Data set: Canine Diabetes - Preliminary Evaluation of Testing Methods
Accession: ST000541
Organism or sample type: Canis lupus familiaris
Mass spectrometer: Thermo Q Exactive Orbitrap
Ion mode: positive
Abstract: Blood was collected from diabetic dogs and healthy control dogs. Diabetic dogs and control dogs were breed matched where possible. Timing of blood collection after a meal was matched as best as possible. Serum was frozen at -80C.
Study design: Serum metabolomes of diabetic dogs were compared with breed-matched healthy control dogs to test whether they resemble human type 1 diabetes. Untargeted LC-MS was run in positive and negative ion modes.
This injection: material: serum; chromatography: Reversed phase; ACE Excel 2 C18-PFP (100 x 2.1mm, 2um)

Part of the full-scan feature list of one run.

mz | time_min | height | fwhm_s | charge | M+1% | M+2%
128.0817 | 15.85 | 3.3e5 | 7 | - | - | -
108.0683 | 15.85 | 2.0e5 | 3 | - | - | -
70.9910 | 15.86 | 1.7e5 | 4 | - | - | -
89.5066 | 15.86 | 4.1e5 | 3 | - | - | -
401.3444 | 15.86 | 2.7e5 | 5 | 1 | 18 | -
81.5203 | 15.86 | 1.9e5 | 1 | - | - | -
89.0081 | 15.87 | 4.7e5 | 4 | - | - | -
92.5031 | 15.87 | 2.9e5 | 5 | - | - | -
400.3410 | 15.88 | 1.0e6 | 6 | - | - | -
89.0081 | 15.88 | 4.4e5 | 3 | - | - | -
70.9910 | 15.88 | 1.8e5 | 2 | - | - | -
81.5204 | 15.88 | 1.7e5 | 2 | - | - | -
92.5031 | 15.89 | 3.3e5 | 3 | - | - | -
111.0535 | 15.89 | 2.2e5 | 1 | - | - | -
101.0344 | 15.89 | 2.1e5 | 3 | - | - | -
81.0447 | 15.89 | 4.0e5 | 5 | - | - | -
352.1770 | 15.92 | 4.6e5 | 3 | 1 | 22 | 38
101.5086 | 15.93 | 1.7e5 | 84 | - | - | -
70.9910 | 15.94 | 1.9e5 | 4 | - | - | -
306.2500 | 15.96 | 2.9e5 | 3 | - | - | -
91.0084 | 15.97 | 3.7e5 | 10 | - | - | -
92.5031 | 15.97 | 3.1e5 | 6 | - | - | -
81.5204 | 15.97 | 1.7e5 | 2 | - | - | -
361.1661 | 15.97 | 6.0e5 | 3 | 1 | 26 | 38
81.0447 | 15.97 | 3.5e5 | 2 | - | - | -
305.2466 | 15.98 | 1.3e6 | 3 | - | - | -
95.0604 | 15.98 | 1.8e5 | 38 | - | - | -
70.9910 | 15.98 | 1.8e5 | 6 | - | - | -
110.9897 | 15.99 | 3.3e5 | 9 | - | - | -
81.5204 | 15.99 | 1.8e5 | 3 | - | - | -
256.2627 | 16.00 | 1.1e6 | 3 | 1 | 17 | -
81.0447 | 16.00 | 5.5e5 | 4 | - | - | -
369.3505 | 16.00 | 4.2e5 | 118 | 1 | 33 | -
91.0083 | 16.01 | 3.0e5 | 1 | - | - | -
256.9152 | 16.02 | 2.0e5 | 82 | - | - | -
315.2521 | 16.02 | 7.1e5 | 3 | 1 | 20 | -
337.2340 | 16.02 | 1.7e5 | 3 | 1 | 22 | -
91.0083 | 16.04 | 3.7e5 | 3 | - | - | -
427.3595 | 16.05 | 3.3e5 | 9 | - | - | -
269.2256 | 16.05 | 9.0e5 | 3 | 1 | 23 | -
331.2833 | 16.05 | 1.9e5 | 3 | - | - | -
103.0865 | 16.06 | 7.0e5 | 4 | - | - | -
87.0916 | 16.06 | 3.2e5 | 1 | - | - | -
99.0552 | 16.06 | 7.3e5 | 9 | 1 | 6 | -
87.0553 | 16.06 | 3.0e5 | 2 | - | - | -
92.5031 | 16.06 | 2.9e5 | 3 | - | - | -
101.0345 | 16.06 | 2.4e5 | 2 | - | - | -
98.0712 | 16.06 | 1.7e5 | 2 | - | - | -
426.3567 | 16.07 | 1.2e6 | 7 | - | - | -
110.9902 | 16.07 | 3.2e5 | 4 | - | - | -
255.6447 | 16.07 | 3.1e5 | 3 | - | - | -
70.9910 | 16.07 | 1.9e5 | 6 | - | - | -
81.5204 | 16.08 | 1.8e5 | 5 | - | - | -
282.2783 | 16.09 | 4.5e5 | 3 | 1 | 18 | -
92.5031 | 16.09 | 3.2e5 | 1 | - | - | -
331.2626 | 16.12 | 2.9e5 | 3 | 1 | 27 | -
89.5066 | 16.13 | 4.1e5 | 7 | - | - | -
422.2896 | 16.13 | 1.7e5 | 3 | 1 | 30 | -
127.1115 | 16.14 | 5.1e5 | 3 | - | - | -
89.0081 | 16.14 | 4.0e5 | 1 | - | - | -
140.0816 | 16.14 | 5.4e5 | 12 | 1 | 5 | -
108.0683 | 16.14 | 2.3e5 | 7 | - | - | -
163.0975 | 16.14 | 2.0e5 | 22 | - | - | -
89.5071 | 16.15 | 3.7e5 | 1 | - | - | -
100.0138 | 16.16 | 1.8e5 | 85 | - | - | -
89.0080 | 16.16 | 4.7e5 | 2 | 1 | 5 | -
91.0084 | 16.17 | 3.5e5 | 8 | - | - | -
81.5204 | 16.18 | 1.8e5 | 4 | - | - | -
70.9910 | 16.18 | 1.8e5 | 4 | - | - | -
113.5181 | 16.19 | 4.1e5 | 141 | - | - | -
89.5066 | 16.19 | 4.0e5 | 4 | - | - | -
81.0447 | 16.19 | 4.2e5 | 6 | - | - | -
92.5031 | 16.20 | 3.1e5 | 3 | - | - | -
340.1644 | 16.21 | 2.2e5 | 4 | - | - | -
281.2466 | 16.21 | 6.2e5 | 3 | - | - | -
263.2360 | 16.21 | 2.4e5 | 3 | - | - | -
91.0083 | 16.22 | 3.0e5 | 1 | - | - | -
90.9766 | 16.22 | 2.0e5 | 18 | - | - | -
828.5498 | 16.22 | 7.2e5 | 4 | 1 | 51 | -
780.5519 | 16.22 | 5.9e5 | 68 | 1 | 49 | -
834.5937 | 16.22 | 2.2e5 | 50 | 1 | 35 | -
804.5491 | 16.22 | 2.2e5 | 5 | 1 | 56 | -
89.5065 | 16.24 | 3.5e5 | 2 | - | - | -
110.9890 | 16.24 | 3.3e5 | 20 | - | - | -
91.0081 | 16.24 | 3.3e5 | 2 | - | - | -
89.0080 | 16.25 | 3.9e5 | 3 | - | - | -
110.9879 | 16.27 | 2.7e5 | 3 | - | - | -
89.5066 | 16.28 | 3.4e5 | 3 | - | - | -
111.0535 | 16.28 | 2.2e5 | 8 | - | - | -
92.5031 | 16.29 | 3.0e5 | 4 | - | - | -
81.5204 | 16.29 | 1.9e5 | 6 | - | - | -
128.1180 | 16.30 | 7.5e5 | 2 | 1 | 6 | -
126.1024 | 16.30 | 5.1e5 | 6 | - | - | -
81.0447 | 16.30 | 5.0e5 | 4 | - | - | -
122.0710 | 16.30 | 4.6e5 | 22 | 1 | 7 | -
111.0912 | 16.30 | 4.3e5 | 46 | - | - | -
112.0865 | 16.30 | 3.1e5 | 5 | - | - | -
115.0862 | 16.30 | 1.9e5 | 6 | - | - | -
136.0867 | 16.30 | 1.8e5 | 24 | - | - | -
174.0895 | 16.30 | 1.7e5 | 1 | - | - | -
